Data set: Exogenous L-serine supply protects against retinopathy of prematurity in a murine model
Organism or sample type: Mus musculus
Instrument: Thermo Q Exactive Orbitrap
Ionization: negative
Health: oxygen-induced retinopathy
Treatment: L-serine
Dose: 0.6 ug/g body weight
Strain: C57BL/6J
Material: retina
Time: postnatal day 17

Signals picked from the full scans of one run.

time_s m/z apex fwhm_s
704 296.0367 1.2e5 12
705 160.0600 1.4e6 12
708 101.0230 5.5e5 10
708 222.0969 4.6e5 10
708 285.1114 1.6e5 10
708 410.1258 1.5e5 10
708 73.0282 1.2e5 9
716 274.1031 1.3e6 10
716 229.0105 7.1e5 12
716 399.1177 2.7e5 8
716 185.0552 2.6e5 11
717 203.0658 4.2e5 12
723 145.0914 1.1e5 5
724 88.0390 1.3e7 11
724 130.0606 4.4e6 11
724 106.0396 7.5e5 11
724 112.0502 2.7e5 11
725 145.0293 1.7e5 9
727 259.0212 4.5e5 13
727 322.0432 3.0e5 12
728 145.0602 2.6e7 10
728 127.0498 2.4e6 10
728 128.0338 1.4e6 10
728 131.0447 1.1e6 9
728 113.0342 1.4e5 12
728 146.0574 1.4e5 9
729 229.0816 3.6e5 8
729 233.0765 1.5e5 10
729 79.9561 1.3e5 10
732 243.0374 2.2e5 6
733 135.0284 2.6e5 7
735 402.9935 4.7e5 8
735 118.9971 2.1e5 16
736 560.1390 1.9e5 10
736 296.0069 1.4e5 22
736 333.0580 1.4e5 12
736 96.9853 1.3e5 5
737 166.0277 7.2e5 9
737 138.9691 1.6e5 13
737 96.9510 1.2e5 12
739 108.0110 2.8e5 11
741 96.9681 1.5e7 19
741 78.9577 1.0e7 19
741 194.9450 3.8e6 13
741 176.9344 3.2e6 13
741 292.9222 4.0e5 13
741 289.0318 3.1e5 12
741 158.9238 2.7e5 12
741 414.8446 2.1e5 11
743 512.8214 1.1e5 12
744 154.0607 6.7e5 30
744 334.8784 2.1e5 16
744 487.0988 1.2e5 9
744 78.9703 1.1e5 13
745 168.9892 2.3e5 11
748 163.0719 1.6e5 30
749 303.0822 7.6e6 10
749 285.0716 3.4e6 10
749 401.0585 1.7e6 10
749 401.0498 1.1e6 10
749 151.0365 2.8e5 9
749 128.0338 2.6e5 10
749 473.0800 1.4e5 9
749 96.0078 1.1e5 12
752 482.1008 4.7e5 12
752 354.0712 2.2e5 12
754 171.0049 1.1e6 10
754 318.0946 3.5e5 10
754 256.0943 3.0e5 10
754 197.0206 2.6e5 10
758 289.0665 4.1e5 8
758 271.0560 2.3e5 7
758 196.8934 2.2e5 27
759 362.0494 1.4e6 9
759 165.0390 5.7e5 15
759 209.0288 2.5e5 15
761 104.0339 9.8e5 11
761 254.9120 7.9e5 11
761 236.9014 4.4e5 11
761 311.1674 3.3e5 12
761 325.1830 2.8e5 12
761 339.1986 1.8e5 13
761 191.0182 1.6e5 16
761 314.8788 1.5e5 11
761 297.1517 1.4e5 12
761 202.0107 1.1e5 8
762 174.9455 9.5e5 9
762 234.9123 1.9e5 9
762 147.0283 1.5e5 12
762 252.9229 1.2e5 9
763 74.0234 2.5e6 12
765 146.0444 4.9e5 5
765 115.0022 1.8e5 14
766 144.0763 1.4e6 10
766 102.0546 9.5e5 10
767 106.0396 1.9e6 24
767 107.0349 7.4e5 23
767 131.0348 2.0e5 7
767 132.0552 1.7e5 14
767 145.0504 1.4e5 18
767 121.0505 1.2e5 10
769 275.0872 1.2e6 10
769 174.9359 8.5e5 15
769 401.0494 3.1e5 6
769 194.9353 2.5e5 7
769 96.9758 1.5e5 8
769 373.0547 1.3e5 7
770 83.0238 1.6e5 21
770 96.9411 1.5e5 6
772 445.0517 5.5e5 8
773 214.0471 1.9e6 11
773 259.0212 3.9e5 26
775 96.9586 2.7e7 12
775 194.9260 6.4e6 11
776 97.9581 1.5e5 11
776 216.9080 1.4e5 10
776 79.9561 1.3e5 11
777 96.9759 2.7e5 11
779 505.9870 1.4e5 11
784 88.9867 8.4e5 10
784 237.9873 1.7e5 16
784 141.0136 1.3e5 12
784 241.0105 1.2e5 9
785 140.0102 7.8e6 13
785 78.9577 4.0e6 15
785 281.0297 3.5e5 9
786 386.0320 7.8e5 9
786 353.0032 1.5e5 9
789 173.0076 1.2e6 8
789 131.0811 9.0e5 11
789 129.0178 6.6e5 9
789 174.0869 5.2e5 9
789 85.0282 3.3e5 11
789 247.0559 1.6e5 9
789 111.0073 1.4e5 9
790 96.9587 1.1e6 24
793 102.0546 2.3e6 11
793 133.0127 1.3e6 33
793 336.0148 3.7e5 9
793 165.0390 1.8e5 34
796 262.0557 1.3e5 9
796 310.0227 1.2e5 9
797 261.0716 3.4e5 9
801 425.0795 5.4e5 9
804 604.0689 1.6e5 9
805 579.0259 5.9e5 7
806 174.9455 2.2e5 16
806 194.9044 1.2e5 20
809 205.0339 2.9e5 8
809 116.9271 1.5e5 16
810 175.0234 3.9e5 8
817 182.0574 9.8e5 23
817 244.0579 5.8e5 22
819 611.1434 4.3e6 10
819 305.0674 1.5e6 10
819 305.5692 2.6e5 10
819 794.2093 1.1e5 10
824 191.0182 1.7e7 41
824 111.0073 1.8e6 41
825 179.0547 2.8e6 10
825 173.0078 1.8e5 31
825 161.0441 1.8e5 10
825 87.0075 1.5e5 12
826 442.0157 2.9e5 13
828 225.0980 1.3e6 9
828 191.0664 1.2e5 10
829 241.0582 2.0e5 15
830 221.0588 3.8e5 10
830 114.9349 2.3e5 63
851 124.0059 2.9e5 66
851 174.9455 2.0e5 108
856 107.0349 1.4e5 8
857 106.0396 3.7e5 12
861 129.0179 1.6e5 15
881 116.9271 1.3e6 82
885 106.0396 7.3e5 40
885 107.0349 3.0e5 37
889 462.0656 7.5e5 8
889 230.5284 7.1e5 8
890 535.0831 2.5e5 12
897 112.9358 1.6e6 11
906 195.9044 1.4e5 70
907 117.9273 1.2e5 81
911 194.9044 1.1e6 72
919 521.9823 1.7e5 12
925 154.9459 4.9e5 37
926 172.9565 1.0e6 37
935 320.0610 1.4e7 12
935 302.0506 7.6e6 12
935 240.0502 2.3e6 12
935 110.0233 1.1e6 12
935 419.9863 5.0e5 10
935 216.0501 4.6e5 10
935 159.5261 3.5e5 9
935 641.1307 2.7e5 8
935 284.0401 2.4e5 12
935 128.0339 2.0e5 12
935 172.0601 1.8e5 10
935 663.1128 1.6e5 10
935 196.0601 1.5e5 12
